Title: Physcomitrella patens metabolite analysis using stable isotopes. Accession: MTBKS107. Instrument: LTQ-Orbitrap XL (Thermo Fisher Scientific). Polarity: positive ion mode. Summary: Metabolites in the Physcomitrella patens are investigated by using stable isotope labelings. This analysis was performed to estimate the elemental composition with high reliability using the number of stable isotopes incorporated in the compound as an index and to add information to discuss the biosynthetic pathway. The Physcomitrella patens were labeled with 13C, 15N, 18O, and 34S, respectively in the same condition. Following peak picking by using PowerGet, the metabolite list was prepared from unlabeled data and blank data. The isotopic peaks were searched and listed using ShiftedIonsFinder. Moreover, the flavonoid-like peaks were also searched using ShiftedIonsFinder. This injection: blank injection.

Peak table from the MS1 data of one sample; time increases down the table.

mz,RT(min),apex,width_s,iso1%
723.459,46.66,5.0e3,118,-
188.635,46.66,5.0e3,365,-
579.074,46.66,4.9e3,37,-
688.573,46.66,4.7e3,71,-
223.064,46.70,5.8e4,18,-
1047.904,46.70,5.5e4,161,-
167.056,46.70,1.7e4,13,-
299.080,46.70,1.6e4,13,-
149.045,46.70,6.7e3,16,-
225.061,46.70,6.2e3,24,-
1050.908,46.70,5.6e3,47,-
685.636,46.70,5.1e3,145,-
298.083,46.75,2.3e4,13,-
1360.190,46.75,8.0e3,84,-
1083.687,46.75,7.7e3,31,79
224.064,46.75,7.5e3,31,-
281.051,46.75,6.0e3,23,-
701.591,46.75,5.7e3,113,-
391.274,46.83,2.4e4,44,-
953.859,46.83,7.4e3,184,-
574.345,46.83,7.1e3,65,-
854.586,46.96,4.7e3,13,-
554.177,47.01,1.4e4,39,-
272.259,47.01,6.5e3,10,-
810.559,47.05,6.3e3,23,-
694.636,47.09,9.5e3,161,-
392.313,47.09,5.8e3,23,-
476.358,47.09,5.7e3,167,-
370.332,47.14,1.0e4,21,-
555.176,47.14,4.8e3,34,-
391.277,47.18,3.2e4,21,-
391.266,47.18,1.1e4,78,-
993.061,47.22,7.4e3,47,70
537.151,47.22,5.2e3,63,-
197.694,47.22,5.1e3,44,-
391.308,47.27,1.1e4,39,-
991.587,47.27,1.1e4,57,-
372.348,47.31,1.1e4,18,-
766.533,47.31,7.3e3,23,48
973.557,47.31,5.3e3,52,-
475.354,47.35,1.5e4,253,-
150.027,47.35,8.3e3,276,-
993.563,47.35,7.4e3,44,70
391.314,47.44,8.8e3,26,-
995.539,47.44,6.9e3,42,104
392.279,47.44,4.9e3,73,-
414.270,47.48,2.9e4,471,-
518.340,47.48,2.3e4,207,-
990.584,47.48,1.6e4,83,-
721.224,47.48,6.7e3,44,-
732.243,47.53,3.7e4,91,41
703.242,47.53,1.1e4,81,-
722.506,47.53,1.1e4,21,32
702.183,47.53,6.7e3,50,-
477.326,47.53,4.9e3,86,-
703.197,47.66,1.4e4,18,-
704.196,47.66,1.3e4,24,-
702.176,47.66,1.0e4,47,-
406.320,47.66,9.2e3,144,-
812.605,47.66,7.2e3,142,-
265.133,47.70,6.7e3,116,-
465.129,47.70,5.6e3,112,-
366.301,47.70,4.7e3,23,-
317.090,47.70,4.7e3,88,-
578.886,47.70,4.7e3,16,-
519.344,47.75,7.6e3,78,-
678.480,47.75,7.6e3,29,34
316.093,47.75,6.2e3,91,-
281.052,47.75,5.1e3,62,-
391.329,47.75,4.8e3,123,-
702.255,47.79,7.6e3,29,63
391.254,47.83,5.2e3,62,-
355.071,47.92,1.8e4,91,-
652.420,47.92,1.6e4,124,35
726.141,47.92,1.6e4,84,-
280.163,47.92,1.4e4,306,-
695.466,47.92,1.1e4,132,-
464.130,47.92,8.9e3,75,-
652.146,47.92,7.7e3,73,-
1107.628,47.92,5.7e3,42,-
702.268,47.92,5.5e3,78,67
690.508,47.92,5.5e3,250,-
834.617,47.92,4.8e3,18,-
1124.650,47.92,4.7e3,16,-
719.228,47.96,5.9e4,88,29
315.094,47.96,3.8e4,91,-
707.170,47.96,3.2e4,84,56
671.171,47.96,1.9e4,70,35
635.393,47.96,1.4e4,113,-
634.454,47.96,1.1e4,15,-
475.310,47.96,8.4e3,189,-
370.332,47.96,8.2e3,23,-
338.342,47.96,7.8e3,431,-
835.535,47.96,5.7e3,84,61
188.632,47.96,5.0e3,115,-
702.245,48.01,1.6e4,39,-
463.132,48.05,3.3e4,102,-
519.140,48.05,2.0e4,120,-
391.272,48.05,1.5e4,26,-
429.336,48.05,1.4e4,47,-
